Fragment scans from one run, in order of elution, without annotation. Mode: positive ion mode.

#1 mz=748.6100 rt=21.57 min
184.055 100
185.067 26
186.056 10

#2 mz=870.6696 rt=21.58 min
184.142 4
307.292 3
464.453 5
490.288 14
491.208 6
563.497 9
574.463 3
685.712 7
687.598 3
751.301 3
795.642 4
810.911 11
811.584 55
812.750 100
817.433 3
852.743 7
853.698 6

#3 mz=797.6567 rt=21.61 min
184.088 100
185.063 7
186.092 3
737.651 4
779.775 14

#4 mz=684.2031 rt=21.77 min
147.066 8
149.045 32
167.056 5
207.033 8
221.085 45
223.064 7
225.044 30
239.095 14
266.285 6
267.000 10
281.052 18
285.010 21
299.062 14
324.988 4
341.019 100
355.071 60
359.029 79
400.986 17
418.997 5
429.089 30
475.004 7

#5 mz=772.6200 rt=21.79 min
184.039 100
185.048 12
503.362 4
631.599 5

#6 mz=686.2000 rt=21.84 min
147.066 12
149.045 64
150.044 8
207.032 10
221.085 76
222.086 12
223.079 20
225.043 46
226.043 13
227.039 19
239.095 17
266.284 23
267.288 23
281.051 21
283.048 12
285.011 25
287.008 14
299.061 17
300.058 9
301.060 8
341.018 93
342.018 48
343.016 100
355.070 61
356.071 28
357.068 67
359.029 85
360.030 40
361.027 84
400.985 9
402.985 15
420.992 9
429.090 17
430.090 14
431.089 35
477.005 10

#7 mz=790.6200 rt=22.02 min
184.083 100
185.044 16
747.538 9

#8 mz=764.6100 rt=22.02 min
184.048 100
185.042 24
186.022 6

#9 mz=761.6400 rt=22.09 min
184.043 100
185.075 28
186.075 11
743.753 18

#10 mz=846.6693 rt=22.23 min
661.681 31
787.680 50
788.702 100
816.320 3
816.977 4
837.358 4

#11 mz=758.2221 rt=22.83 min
147.066 11
149.045 48
167.056 6
184.074 100
207.033 6
221.085 38
223.064 4
225.043 21
239.095 14
266.999 4
281.051 75
285.010 9
299.062 60
326.966 9
341.018 55
344.977 12
355.071 37
359.029 43
400.986 4
415.037 45
429.089 14
475.003 6
598.591 4

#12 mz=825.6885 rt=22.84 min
184.014 100
765.780 9
766.684 18
807.790 20

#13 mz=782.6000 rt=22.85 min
184.023 13
389.327 19
390.328 37
391.347 21
392.303 74
393.293 100
394.276 41
641.672 8
722.629 15
723.584 14
763.652 10
764.636 30

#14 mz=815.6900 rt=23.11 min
184.058 100
185.045 26
186.023 9
691.776 4
756.625 3
794.743 3
796.791 3
797.810 32

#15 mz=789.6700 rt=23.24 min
184.071 100
185.049 18
770.729 18
771.763 8

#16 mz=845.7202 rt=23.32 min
184.159 17
439.254 5
460.435 4
461.383 5
530.180 11
531.041 16
562.502 3
607.547 11
612.725 7
630.790 20
631.800 18
632.692 3
656.655 6
662.627 5
673.609 4
676.126 7
683.686 8
754.042 4
785.631 4
786.666 3
787.769 8
807.086 11
809.836 4
810.638 4
811.871 3
816.112 47
816.899 21
827.717 37
828.869 6
836.459 100
837.283 63

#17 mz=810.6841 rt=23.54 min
125.000 4
146.982 11
184.074 100
626.585 40
627.589 50
750.579 16
751.581 25

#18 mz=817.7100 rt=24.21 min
184.051 100
185.032 25
186.031 9
799.716 29

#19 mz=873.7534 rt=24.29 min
184.231 8
395.416 10
488.563 7
519.011 9
526.518 12
558.983 14
575.685 10
590.613 7
599.489 29
600.596 11
634.524 14
635.527 58
636.526 13
690.208 55
690.831 42
691.964 8
704.682 7
711.929 10
722.269 16
743.584 12
749.778 21
750.729 12
755.709 11
786.126 11
813.755 14
814.808 23
815.722 37
827.805 7
837.885 59
838.942 39
844.866 20
853.980 18
854.914 15
855.896 100
856.811 44
864.937 10

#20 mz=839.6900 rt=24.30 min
146.982 7
654.617 8
655.620 28
656.624 74
779.613 25
780.616 100
839.691 25

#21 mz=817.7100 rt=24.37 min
184.027 100
185.064 27
186.095 8
799.810 30

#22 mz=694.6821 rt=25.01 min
309.366 37
311.297 36
339.334 4
385.419 7
406.184 4
423.298 4
466.376 4
562.643 3
564.378 4
565.382 4
606.503 4
607.537 5
608.569 3
609.498 4
618.662 10
634.438 6
635.415 6
636.662 25
651.538 4
658.059 3
658.734 6
659.577 4
676.732 100
677.593 17
686.060 9

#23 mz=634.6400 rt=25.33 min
252.269 11
253.273 12
254.276 4
264.269 76
265.272 100
266.275 28
282.280 18
283.283 23
284.286 6
368.389 5
616.637 10
634.643 6

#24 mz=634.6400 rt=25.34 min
264.309 41
265.309 46
266.288 15
282.290 5
283.310 5
368.429 3
369.421 4
603.725 9
604.712 13
615.695 62
616.667 100

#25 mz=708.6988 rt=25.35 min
339.670 3
411.376 4
452.341 4
466.305 4
608.571 4
620.430 3
632.698 47
648.426 10
649.495 7
650.664 100
651.678 5
652.388 4
663.067 19
663.732 22
664.572 4
673.596 4
690.125 12
690.747 27
691.546 22

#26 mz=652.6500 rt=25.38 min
311.335 9
592.557 3
616.691 4
634.731 100
635.465 25

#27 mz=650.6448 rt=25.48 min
300.350 6
519.383 3
590.396 5
591.395 6
592.608 3
594.419 3
632.671 100
633.517 17

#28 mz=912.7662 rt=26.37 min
599.654 3
601.622 100
613.583 4
877.923 5
895.818 80

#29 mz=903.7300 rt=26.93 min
95.086 4
109.101 2
121.101 1
123.117 2
135.117 2
263.237 3
264.241 2
303.230 2
304.234 2
597.488 1
598.494 4
599.504 13
600.509 31
601.513 12
602.523 5
603.527 1
619.472 2
620.475 6
621.486 19
622.490 45
623.495 15
624.505 6
625.509 2
903.734 100

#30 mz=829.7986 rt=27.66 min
95.085 5
225.221 11
272.297 8
299.260 4
390.785 3
427.915 3
500.942 3
523.473 42
570.547 100
655.157 3

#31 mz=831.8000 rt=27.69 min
523.509 13
524.500 36
525.486 33
549.496 6
570.596 23
571.590 89
572.563 100
575.489 9
577.533 3
603.616 6
813.812 4
814.822 15

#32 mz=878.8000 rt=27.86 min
95.086 32
98.960 14
149.919 15
343.182 16
539.234 13
545.734 14
575.506 58
577.517 100
578.514 67
579.523 46
580.532 54
581.536 28
588.603 15
597.483 70
599.502 64
601.521 54
603.528 27
604.532 35
605.523 24
623.500 93

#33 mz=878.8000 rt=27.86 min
575.584 8
576.631 11
577.615 38
578.635 52
579.626 50
580.641 41
581.624 26
597.578 81
599.597 69
601.752 12
602.700 14
603.627 40
604.692 57
605.621 44
623.705 92
625.654 4
843.921 15
861.838 100

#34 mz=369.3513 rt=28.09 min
81.098 3
111.076 3
121.103 4
135.108 17
147.099 16
149.110 13
161.118 19
163.154 9
165.146 4
175.159 14
177.172 3
179.197 5
189.159 18
193.217 3
201.184 6
203.167 19
205.221 9
215.158 12
217.170 7
219.229 10
229.164 11
231.250 3
233.218 22
243.219 34
245.174 5
247.275 7
257.240 17
259.255 18
261.251 4
271.227 5
273.303 17
285.353 6
287.283 20
299.322 3
313.271 6
369.355 100

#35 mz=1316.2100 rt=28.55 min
431.102 32
432.205 17
595.494 23
633.627 15
637.541 27
918.625 21
986.183 24
1018.641 10
1019.518 18
1086.118 17
1160.786 27
1185.448 20
1188.433 39
1226.884 37
1267.145 43
1270.551 24
1277.838 59
1280.942 16
1297.744 85
1298.407 100
1299.372 31

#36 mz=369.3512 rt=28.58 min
95.053 10
109.111 12
121.129 9
123.086 8
135.175 46
137.141 8
147.098 44
149.121 28
161.131 59
163.195 19
165.203 9
175.137 37
177.164 9
189.173 41
191.226 7
193.203 13
203.172 49
205.185 21
215.146 33
217.271 21
219.181 26
229.178 37
231.294 8
233.186 65
243.197 100
245.204 14
247.215 23
257.219 52
259.237 50
261.279 8
271.294 16
273.243 44
285.280 18
287.277 60
299.278 12
313.361 19

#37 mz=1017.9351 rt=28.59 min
369.364 100
493.473 10
565.499 8
647.622 28
649.648 56
729.705 4
737.665 4

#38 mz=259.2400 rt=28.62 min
81.110 6
95.112 16
105.118 7
107.095 9
109.089 12
119.106 14
121.160 10
133.109 37
137.162 6
147.131 70
149.143 23
151.147 7
161.162 34
163.172 26
175.188 32
176.219 3
177.194 22
189.188 38
203.207 100
217.219 14
231.215 12

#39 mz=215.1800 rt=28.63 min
81.079 11
93.128 6
119.076 49
121.124 26
123.119 5
131.076 9
133.070 89
135.167 21
145.134 49
147.144 19
159.120 100
173.140 62
187.140 97

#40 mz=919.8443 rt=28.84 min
550.650 5
551.504 5
575.448 6
577.626 5
578.602 8
579.468 4
591.697 10
592.702 10
603.655 6
604.691 15
605.584 5
617.677 6
618.865 6
619.811 21
620.736 35
621.674 13
622.786 17
631.777 5
632.763 7
635.712 6
636.707 11
645.834 12
646.730 13
648.732 4
653.706 4
707.563 4
789.867 8
834.592 8
859.753 8
860.584 4
861.862 5
875.496 4
901.035 16
901.931 21
903.104 13
919.851 100

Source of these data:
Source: Homo sapiens
Instrument: LTQ Velos ETD
Preparation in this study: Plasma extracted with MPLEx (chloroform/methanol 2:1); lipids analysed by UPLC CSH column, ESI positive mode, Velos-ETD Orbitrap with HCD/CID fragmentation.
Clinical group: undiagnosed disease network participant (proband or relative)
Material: blood plasma
Method: LC-MS/MS lipidomics, positive mode
Dataset: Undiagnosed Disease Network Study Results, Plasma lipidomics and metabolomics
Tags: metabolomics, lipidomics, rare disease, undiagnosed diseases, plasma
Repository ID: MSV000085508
